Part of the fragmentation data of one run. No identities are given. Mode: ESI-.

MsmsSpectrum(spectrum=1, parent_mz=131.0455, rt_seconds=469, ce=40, x=[59.0138, 85.0661, 87.0454], rel=[0.03, 0.02, 1.00])

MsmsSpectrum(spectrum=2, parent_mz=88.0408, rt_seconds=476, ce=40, x=[71.0139, 72.9930, 88.0407], rel=[0.26, 0.02, 1.00])

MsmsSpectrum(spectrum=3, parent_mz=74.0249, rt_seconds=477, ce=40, x=[74.0249], rel=[1.00])

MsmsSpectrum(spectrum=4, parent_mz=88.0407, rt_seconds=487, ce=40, x=[59.0137, 71.0140, 72.9931, 88.0407], rel=[0.04, 0.14, 0.01, 1.00])

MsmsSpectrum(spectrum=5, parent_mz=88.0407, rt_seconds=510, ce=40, x=[71.0138, 88.0407], rel=[0.02, 1.00])

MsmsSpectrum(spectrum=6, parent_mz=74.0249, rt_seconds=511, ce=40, x=[52.8917, 54.4089, 57.3927, 65.4446, 69.5928, 74.0249], rel=[0.02, 0.02, 0.02, 0.02, 0.02, 1.00])

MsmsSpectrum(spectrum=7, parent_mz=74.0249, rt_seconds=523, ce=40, x=[67.5410, 74.0249], rel=[0.01, 1.00])

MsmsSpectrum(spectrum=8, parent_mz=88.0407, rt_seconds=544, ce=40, x=[52.2998, 71.0138, 88.0407], rel=[0.02, 0.02, 1.00])

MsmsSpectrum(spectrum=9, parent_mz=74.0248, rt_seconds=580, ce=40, x=[74.0249], rel=[1.00])

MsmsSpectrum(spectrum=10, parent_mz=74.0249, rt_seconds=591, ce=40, x=[69.7823, 74.0249], rel=[0.01, 1.00])

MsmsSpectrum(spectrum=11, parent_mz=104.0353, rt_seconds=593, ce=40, x=[59.0138, 60.0172, 68.9472, 72.0093, 74.0249, 104.0358], rel=[1.00, 0.72, 0.35, 0.86, 0.71, 0.53])

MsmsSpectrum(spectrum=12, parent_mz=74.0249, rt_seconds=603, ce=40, x=[68.5358, 74.0249], rel=[0.01, 1.00])

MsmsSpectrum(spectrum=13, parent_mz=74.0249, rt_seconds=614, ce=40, x=[74.0249], rel=[1.00])

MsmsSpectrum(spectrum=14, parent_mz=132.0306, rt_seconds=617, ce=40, x=[51.7634, 62.8455, 88.0406, 115.0036, 116.3563], rel=[0.30, 0.35, 0.50, 1.00, 0.38])

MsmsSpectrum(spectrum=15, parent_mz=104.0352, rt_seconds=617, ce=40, x=[53.8946, 59.0138, 60.0169, 64.9169, 72.0091, 74.0247, 94.9899, 104.0355], rel=[0.29, 0.68, 0.73, 0.28, 1.00, 0.86, 0.27, 0.42])

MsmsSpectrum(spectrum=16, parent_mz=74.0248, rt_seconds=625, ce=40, x=[64.9258, 74.0249], rel=[0.01, 1.00])

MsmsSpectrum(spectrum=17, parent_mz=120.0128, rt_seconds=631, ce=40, x=[59.0136, 61.9883, 76.9702, 77.9698], rel=[0.11, 1.00, 0.19, 0.20])

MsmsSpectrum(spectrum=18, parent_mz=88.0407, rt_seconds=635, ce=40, x=[71.0139, 85.8976, 88.0407], rel=[0.02, 0.01, 1.00])

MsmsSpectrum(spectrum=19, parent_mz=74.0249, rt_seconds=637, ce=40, x=[69.1562, 74.0249], rel=[0.01, 1.00])

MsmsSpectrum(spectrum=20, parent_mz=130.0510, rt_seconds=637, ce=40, x=[88.0407, 130.0506], rel=[1.00, 0.33])

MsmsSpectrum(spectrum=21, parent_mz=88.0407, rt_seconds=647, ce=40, x=[55.2451, 67.7295, 71.0136, 73.8985, 88.0407], rel=[0.01, 0.01, 0.02, 0.01, 1.00])

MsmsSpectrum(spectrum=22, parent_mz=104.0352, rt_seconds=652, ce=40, x=[59.0138, 60.0171, 63.0497, 72.0092, 74.0250, 104.0356], rel=[0.88, 0.81, 0.33, 0.74, 1.00, 0.70])

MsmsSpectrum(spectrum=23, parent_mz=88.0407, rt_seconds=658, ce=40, x=[65.7814, 71.0141, 74.0904, 88.0407], rel=[0.02, 0.02, 0.01, 1.00])

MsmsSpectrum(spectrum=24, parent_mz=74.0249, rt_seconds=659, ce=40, x=[50.8985, 74.0249], rel=[0.01, 1.00])

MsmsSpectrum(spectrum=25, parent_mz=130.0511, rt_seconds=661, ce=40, x=[88.0407, 130.0515], rel=[1.00, 0.36])

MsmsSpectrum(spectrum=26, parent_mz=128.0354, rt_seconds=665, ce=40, x=[101.0243, 128.0355], rel=[0.01, 1.00])

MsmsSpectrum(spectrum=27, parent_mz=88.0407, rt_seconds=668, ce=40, x=[54.6006, 54.9724, 55.8612, 80.5876, 88.0407], rel=[0.01, 0.01, 0.01, 0.01, 1.00])

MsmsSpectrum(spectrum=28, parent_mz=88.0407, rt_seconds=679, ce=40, x=[56.5925, 60.0667, 70.4614, 71.0138, 88.0407], rel=[0.01, 0.01, 0.01, 0.01, 1.00])

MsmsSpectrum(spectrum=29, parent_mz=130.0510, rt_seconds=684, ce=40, x=[88.0407, 130.0517], rel=[1.00, 0.31])

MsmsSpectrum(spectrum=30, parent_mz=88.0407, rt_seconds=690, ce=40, x=[60.0791, 71.0141, 71.3232, 71.6509, 88.0407], rel=[0.01, 0.02, 0.01, 0.01, 1.00])

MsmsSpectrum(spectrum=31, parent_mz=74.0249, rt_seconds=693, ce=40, x=[72.7841, 74.0249], rel=[0.01, 1.00])

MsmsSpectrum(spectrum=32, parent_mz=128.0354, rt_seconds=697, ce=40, x=[57.0344, 128.0355], rel=[0.02, 1.00])

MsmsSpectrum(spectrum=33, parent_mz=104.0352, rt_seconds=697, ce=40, x=[59.0137, 60.0171, 72.0092, 74.0249, 83.8731, 104.0356], rel=[0.73, 0.68, 0.51, 1.00, 0.25, 0.69])

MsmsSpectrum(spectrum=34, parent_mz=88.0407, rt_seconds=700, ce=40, x=[52.1028, 63.3527, 68.0990, 73.0338, 88.0407], rel=[0.01, 0.01, 0.02, 0.01, 1.00])

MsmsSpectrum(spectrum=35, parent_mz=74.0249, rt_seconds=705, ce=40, x=[63.0892, 74.0249], rel=[0.01, 1.00])

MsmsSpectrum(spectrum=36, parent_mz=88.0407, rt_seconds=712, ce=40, x=[58.5249, 60.0499, 78.4303, 88.0407], rel=[0.01, 0.01, 0.02, 1.00])

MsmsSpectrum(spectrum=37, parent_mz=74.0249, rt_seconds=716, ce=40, x=[74.0249], rel=[1.00])

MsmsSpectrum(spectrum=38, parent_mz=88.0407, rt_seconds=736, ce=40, x=[56.4767, 56.7429, 68.5364, 71.0140, 88.0407], rel=[0.01, 0.01, 0.01, 0.03, 1.00])

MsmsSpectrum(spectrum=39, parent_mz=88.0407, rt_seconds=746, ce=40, x=[72.4950, 88.0407], rel=[0.02, 1.00])

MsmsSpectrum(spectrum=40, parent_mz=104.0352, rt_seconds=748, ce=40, x=[59.0136, 60.0170, 72.0090, 74.0248, 104.0351], rel=[0.63, 1.00, 0.95, 0.86, 0.51])

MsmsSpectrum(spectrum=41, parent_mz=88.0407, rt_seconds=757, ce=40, x=[51.0718, 71.0138, 88.0407], rel=[0.01, 0.03, 1.00])

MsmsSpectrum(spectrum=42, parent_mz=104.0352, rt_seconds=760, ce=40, x=[58.0378, 59.0136, 60.0170, 72.0092, 74.0249, 104.0357], rel=[0.34, 0.75, 1.00, 0.71, 0.92, 0.54])

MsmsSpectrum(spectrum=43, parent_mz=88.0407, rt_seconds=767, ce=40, x=[55.2573, 60.3976, 65.7551, 65.8036, 71.0138, 88.0407], rel=[0.02, 0.02, 0.01, 0.01, 0.03, 1.00])

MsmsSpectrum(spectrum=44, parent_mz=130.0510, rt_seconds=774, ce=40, x=[88.0408, 130.0514], rel=[1.00, 0.22])

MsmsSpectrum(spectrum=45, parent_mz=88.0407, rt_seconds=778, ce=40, x=[65.1583, 67.8748, 71.0141, 88.0407], rel=[0.01, 0.01, 0.03, 1.00])

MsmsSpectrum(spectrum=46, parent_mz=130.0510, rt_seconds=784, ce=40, x=[88.0409, 130.0508], rel=[1.00, 0.34])

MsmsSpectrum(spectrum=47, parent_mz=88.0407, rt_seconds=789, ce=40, x=[57.5641, 58.8517, 61.7322, 66.8449, 67.3041, 71.0142, 88.0408], rel=[0.01, 0.01, 0.01, 0.01, 0.01, 0.02, 1.00])

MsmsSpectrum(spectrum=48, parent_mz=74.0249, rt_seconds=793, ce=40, x=[57.0368, 74.0249], rel=[0.01, 1.00])

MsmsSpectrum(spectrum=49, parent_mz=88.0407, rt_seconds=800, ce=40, x=[52.9413, 71.0140, 83.2608, 88.0407], rel=[0.01, 0.02, 0.01, 1.00])

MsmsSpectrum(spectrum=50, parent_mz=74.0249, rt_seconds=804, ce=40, x=[58.4968, 59.2374, 66.5104, 74.0249], rel=[0.02, 0.01, 0.02, 1.00])

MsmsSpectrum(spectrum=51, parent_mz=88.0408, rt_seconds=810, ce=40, x=[66.9155, 71.0140, 88.0407], rel=[0.01, 0.03, 1.00])

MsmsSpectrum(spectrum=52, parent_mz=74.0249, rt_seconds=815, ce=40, x=[74.0249], rel=[1.00])

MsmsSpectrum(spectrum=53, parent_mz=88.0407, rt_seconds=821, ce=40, x=[55.5015, 56.8586, 58.6383, 60.2380, 66.9148, 71.0139, 88.0407], rel=[0.01, 0.01, 0.01, 0.01, 0.01, 0.03, 1.00])

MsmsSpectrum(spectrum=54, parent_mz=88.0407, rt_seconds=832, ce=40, x=[68.7009, 71.0139, 75.2217, 81.7169, 88.0407], rel=[0.01, 0.03, 0.01, 0.01, 1.00])

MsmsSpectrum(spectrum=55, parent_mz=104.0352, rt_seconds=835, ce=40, x=[59.0137, 60.0171, 72.0093, 74.0251, 104.0355], rel=[1.00, 0.79, 0.49, 0.33, 0.44])

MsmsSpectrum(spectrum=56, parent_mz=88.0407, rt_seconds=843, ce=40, x=[71.0139, 88.0407], rel=[0.03, 1.00])

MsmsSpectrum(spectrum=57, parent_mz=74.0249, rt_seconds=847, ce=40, x=[68.1297, 74.0249], rel=[0.02, 1.00])

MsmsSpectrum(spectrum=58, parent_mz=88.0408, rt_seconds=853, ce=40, x=[63.0351, 71.0140, 85.9300, 88.0407], rel=[0.01, 0.03, 0.01, 1.00])

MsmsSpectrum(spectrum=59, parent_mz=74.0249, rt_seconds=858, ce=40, x=[50.1841, 53.2178, 66.3625, 74.0249], rel=[0.02, 0.02, 0.02, 1.00])

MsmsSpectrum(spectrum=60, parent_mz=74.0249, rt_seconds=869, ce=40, x=[65.3137, 74.0250], rel=[0.02, 1.00])

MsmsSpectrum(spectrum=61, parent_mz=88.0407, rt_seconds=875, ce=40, x=[71.0140, 76.1677, 78.7640, 88.0407], rel=[0.06, 0.01, 0.01, 1.00])

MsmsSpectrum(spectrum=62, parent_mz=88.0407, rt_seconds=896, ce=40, x=[54.8979, 71.0140, 88.0407], rel=[0.01, 0.05, 1.00])

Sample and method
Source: Mus musculus
Instrument: Thermo Q Exactive Orbitrap
Genotype: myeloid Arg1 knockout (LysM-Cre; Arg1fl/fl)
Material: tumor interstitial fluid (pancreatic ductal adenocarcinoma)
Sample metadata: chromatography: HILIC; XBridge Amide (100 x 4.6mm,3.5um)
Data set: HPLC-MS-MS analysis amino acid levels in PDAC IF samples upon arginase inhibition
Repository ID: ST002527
